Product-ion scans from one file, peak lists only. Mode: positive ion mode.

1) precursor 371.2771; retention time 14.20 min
++++ (>60%): 371.2797. +++ (25-60%): 133.0888,133.0907,133.0925,371.2767. ++ (5-25%): 118.0730,134.0971,164.1111,169.1803,371.2737.

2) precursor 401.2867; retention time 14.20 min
++++ (>60%): 401.2890,401.2922. ++ (5-25%): 401.2858. + (<5%): 98.9909,299.1649,300.1634,300.1689,300.1716,357.1423.

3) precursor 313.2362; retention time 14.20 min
++++ (>60%): 313.2390. ++ (5-25%): 226.1237.

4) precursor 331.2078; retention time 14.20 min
++++ (>60%): 331.2103. +++ (25-60%): 331.2074. ++ (5-25%): 100.0756,177.0180,177.0706,184.8914,195.0269,263.0908,287.0853,301.0922.

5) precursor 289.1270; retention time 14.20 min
++++ (>60%): 289.1292. +++ (25-60%): 289.1238,289.1265. ++ (5-25%): 242.0742.

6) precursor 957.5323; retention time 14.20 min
++++ (>60%): 115.0769,957.5341,957.5389. +++ (25-60%): 126.1395,158.9675,399.9290,724.3921,843.4125,955.5400,957.5292.

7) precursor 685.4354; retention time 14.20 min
++++ (>60%): 685.4311. +++ (25-60%): 669.4727. ++ (5-25%): 396.3816,519.4156,669.6075,669.6280,669.6443,683.7441.

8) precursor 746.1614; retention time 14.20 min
++++ (>60%): 115.1125,744.5200,746.1638,746.1681. +++ (25-60%): 105.0720,173.1539,487.5635,743.4683,744.5157,746.1552.

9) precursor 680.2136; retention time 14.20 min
++++ (>60%): 115.1125,354.9834,513.6943,521.3334,638.0358,665.9242,678.3747,678.4570. +++ (25-60%): 435.9614,608.4185.

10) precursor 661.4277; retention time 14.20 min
++++ (>60%): 638.9102,639.1019,639.4296,639.4336. +++ (25-60%): 165.1066,639.0940,639.4256,640.1051,646.1685,646.4296.

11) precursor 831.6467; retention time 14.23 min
++++ (>60%): 831.6501. +++ (25-60%): 100.1214,134.9842,171.1034,421.2400,703.5504,744.2786,763.5695,829.6006,829.6416.

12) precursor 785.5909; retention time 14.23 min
++++ (>60%): 785.5990. +++ (25-60%): 785.5812. ++ (5-25%): 95.0884,112.1143,127.1496,783.6159. + (<5%): 411.3098,717.6157,719.5134,783.5982.

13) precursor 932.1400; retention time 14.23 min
++++ (>60%): 117.0945,932.1495. +++ (25-60%): 101.0931,115.1108,127.0766,133.0870,912.6068,916.5399,929.1509,932.1302.

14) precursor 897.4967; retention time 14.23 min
++++ (>60%): 897.4890,897.4984. +++ (25-60%): 99.0805,115.1125,115.1142,216.1372,894.9485,897.5031,897.5079. ++ (5-25%): 191.0136.

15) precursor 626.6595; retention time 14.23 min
++++ (>60%): 626.6589. +++ (25-60%): 626.6628,626.6668. ++ (5-25%): 624.6746.

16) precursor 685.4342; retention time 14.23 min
++++ (>60%): 685.4394. + (<5%): 559.5185,682.3152.

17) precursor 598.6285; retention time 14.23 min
++++ (>60%): 598.6316. +++ (25-60%): 598.6200. ++ (5-25%): 135.0999,506.5702. + (<5%): 268.3016.

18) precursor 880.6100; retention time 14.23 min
++++ (>60%): 880.6159. +++ (25-60%): 97.1038,117.0894,133.0888,805.8678,849.8821,853.8902,878.6381,880.5972,880.6206.

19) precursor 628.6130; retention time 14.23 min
++++ (>60%): 628.6186. +++ (25-60%): 628.6107. ++ (5-25%): 109.0996,111.0960,559.5148,564.4072,626.5995,626.6391.

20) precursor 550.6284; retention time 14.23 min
++++ (>60%): 550.6279,550.6316. +++ (25-60%): 550.6353,550.6390. + (<5%): 550.0903,550.6724,550.6835.

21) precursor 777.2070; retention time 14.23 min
++++ (>60%): 115.1125,117.0928. +++ (25-60%): 115.1176,117.0945,173.1539,244.1835,369.8044,744.4899,761.8936,771.2260.

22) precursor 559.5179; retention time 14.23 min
++++ (>60%): 559.5223. +++ (25-60%): 559.5110. + (<5%): 321.3230.

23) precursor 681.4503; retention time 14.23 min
++++ (>60%): 272.2010,492.0016,679.4412,679.6924. +++ (25-60%): 169.2008,198.2333,433.3357,481.0915,596.3642,677.2104.

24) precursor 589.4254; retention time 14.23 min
++++ (>60%): 464.3801,589.4304.

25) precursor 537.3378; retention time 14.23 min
++++ (>60%): 537.3411,537.3448. ++ (5-25%): 156.0778,157.0882,170.0900,199.0953,535.3722,537.3338,537.3375. + (<5%): 535.3320.

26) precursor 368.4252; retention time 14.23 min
++++ (>60%): 368.4291. +++ (25-60%): 368.4230,368.4261,368.4321. ++ (5-25%): 368.4048.

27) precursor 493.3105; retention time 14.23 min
++++ (>60%): 493.3134,493.3169. +++ (25-60%): 493.3099. ++ (5-25%): 127.0391,155.0706,155.0725,491.3533. + (<5%): 142.0644,433.2567,491.2903.

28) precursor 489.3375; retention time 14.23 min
++++ (>60%): 489.3412. ++ (5-25%): 112.0139,243.0834,354.1175.

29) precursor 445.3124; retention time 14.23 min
++++ (>60%): 445.3157. + (<5%): 109.1029,191.0726,200.0843,235.1565,389.1940,405.2335.

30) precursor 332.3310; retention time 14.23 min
++++ (>60%): 332.3329. +++ (25-60%): 332.3300. ++ (5-25%): 119.0883,240.2705,240.2729. + (<5%): 179.1416,240.2754.

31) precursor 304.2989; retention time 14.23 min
++++ (>60%): 304.3007. ++ (5-25%): 212.2379. + (<5%): 212.2356,212.2425,213.2406.

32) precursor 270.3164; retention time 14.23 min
++++ (>60%): 270.3192. +++ (25-60%): 270.3166. + (<5%): 186.2238,186.2260.

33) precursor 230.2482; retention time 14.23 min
++++ (>60%): 230.2509. +++ (25-60%): 230.2485. ++ (5-25%): 213.2406.

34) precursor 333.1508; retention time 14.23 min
++++ (>60%): 333.1544. +++ (25-60%): 333.1486. ++ (5-25%): 98.9170,266.9883. + (<5%): 265.0656.

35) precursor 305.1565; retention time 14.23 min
++++ (>60%): 305.1559,305.1586. ++ (5-25%): 170.9650.

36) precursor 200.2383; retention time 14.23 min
++++ (>60%): 200.2386,200.2408. ++ (5-25%): 116.1457. + (<5%): 114.1295,116.1440.

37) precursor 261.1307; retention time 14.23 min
++++ (>60%): 261.1336. +++ (25-60%): 261.1310,261.1361. ++ (5-25%): 260.1259,261.1004,261.1285. + (<5%): 261.0748.

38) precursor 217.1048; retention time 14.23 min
++++ (>60%): 217.1070. +++ (25-60%): 217.0977,217.1094. ++ (5-25%): 217.1024,217.1047,217.1233.

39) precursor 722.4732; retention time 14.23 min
++++ (>60%): 337.2628,446.9613,699.0977,708.4631,708.9595,719.2294,719.8314,720.1706,720.1748,720.9724.

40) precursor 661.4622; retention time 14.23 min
++++ (>60%): 266.8541,267.1898,646.1645,646.9279. +++ (25-60%): 512.0945,565.3875,644.4142,659.9553,661.4623,661.4704.

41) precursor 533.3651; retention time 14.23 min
++++ (>60%): 533.3667,533.3704. +++ (25-60%): 533.3630,533.3740. ++ (5-25%): 532.3964,533.2974,533.3046,533.3594.

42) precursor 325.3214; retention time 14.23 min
++++ (>60%): 325.3238. ++ (5-25%): 112.1227,282.3179,284.2968,325.3209.

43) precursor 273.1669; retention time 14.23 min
++++ (>60%): 273.1691. ++ (5-25%): 135.0926,233.0795.

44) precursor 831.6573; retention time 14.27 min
++++ (>60%): 831.6456,831.6592,831.6683. ++ (5-25%): 103.0152,141.0191,233.1036,295.9755,563.5178,704.5526,829.6234.

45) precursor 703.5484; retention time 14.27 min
++++ (>60%): 701.5316,703.5504. ++ (5-25%): 105.0703,107.0853,109.1012,111.1176,538.5910,701.4144. + (<5%): 133.0888.

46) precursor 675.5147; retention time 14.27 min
++++ (>60%): 675.5213. ++ (5-25%): 658.5190,673.4979. + (<5%): 95.0545,605.4830.

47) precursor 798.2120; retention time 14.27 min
++++ (>60%): 177.1147,795.1997,795.2042,795.5295,795.5340,798.2150,798.2194. +++ (25-60%): 781.7105,782.2452,794.8522.

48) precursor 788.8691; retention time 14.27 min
++++ (>60%): 786.5560. +++ (25-60%): 787.0480,787.0569. ++ (5-25%): 115.1108,115.1142,118.0987,133.0870,228.9890,770.5064,788.8667.

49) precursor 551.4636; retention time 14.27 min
++++ (>60%): 551.4662. +++ (25-60%): 551.4588,551.4625,551.4700. ++ (5-25%): 135.1183,219.1422. + (<5%): 517.5122,533.5236,535.4600.

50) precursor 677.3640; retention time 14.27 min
++++ (>60%): 677.3667,677.3708. +++ (25-60%): 243.1770,675.2009,675.4104,675.4473,677.3544,677.3625. ++ (5-25%): 521.8062,675.1722.

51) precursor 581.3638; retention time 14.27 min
++++ (>60%): 581.3668. +++ (25-60%): 113.0600,581.3630,581.3706.

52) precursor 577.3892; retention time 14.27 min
++++ (>60%): 577.3919,577.3957. +++ (25-60%): 577.3881. ++ (5-25%): 443.1774,559.3877,577.3843. + (<5%): 299.1813,440.1984,443.2073,493.1239.

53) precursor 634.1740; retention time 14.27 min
++++ (>60%): 115.1142,116.1150,243.1795,632.4517. +++ (25-60%): 115.0769,285.8657,394.2733,471.5760,632.4359,632.6505.

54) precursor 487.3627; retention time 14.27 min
++++ (>60%): 487.3612,487.3647. +++ (25-60%): 487.3577,487.3682. ++ (5-25%): 247.0985,333.2438,344.2285,352.2080,359.2089,425.2062.

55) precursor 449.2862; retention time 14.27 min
++++ (>60%): 449.2862,449.2896. ++ (5-25%): 98.0341,98.0357,104.1071,112.0758,113.0987,227.1276,358.0866. + (<5%): 111.0393.

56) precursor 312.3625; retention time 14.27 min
++++ (>60%): 312.3642,312.3670. ++ (5-25%): 312.3698.

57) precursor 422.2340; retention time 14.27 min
++++ (>60%): 422.2363,422.2395. +++ (25-60%): 422.2331. ++ (5-25%): 159.1189,321.1389,321.1474,321.1502,336.1927,337.1670,377.2165.

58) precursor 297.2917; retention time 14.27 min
++++ (>60%): 297.2874,297.2928. +++ (25-60%): 100.1120,297.2901,297.2956. ++ (5-25%): 186.2195,214.2571,254.2868. + (<5%): 186.2217.

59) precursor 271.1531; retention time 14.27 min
++++ (>60%): 271.1513,271.1539. +++ (25-60%): 271.1565. ++ (5-25%): 135.0026,135.0044,154.9702,201.2371,205.0819.

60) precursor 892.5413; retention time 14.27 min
++++ (>60%): 105.0703,133.0870,133.0907. +++ (25-60%): 105.0720,133.0852,133.0888,147.0842,149.0649,892.5344,892.5438.

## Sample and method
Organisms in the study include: Penicillium atramentosum, Vibrio cholerae O1 biovar El Tor
Acquired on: timsTOF fleX
Preparation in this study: LC-TIMS-MS/MS and MALDI-TIMS-qTOF imaging on a timsTOF fleX; samples at 1 mg/mL in methanol.
Method: timsTOF fleX
Title: TIMSCONVERT Raw Data LC-TIMS-MS/MS MALDI-TIMS-qTOF-DD MAALDI-TIMS-qTOF-IMS
Tags: timsconvert, penicillium, vibrio cholerae
MassIVE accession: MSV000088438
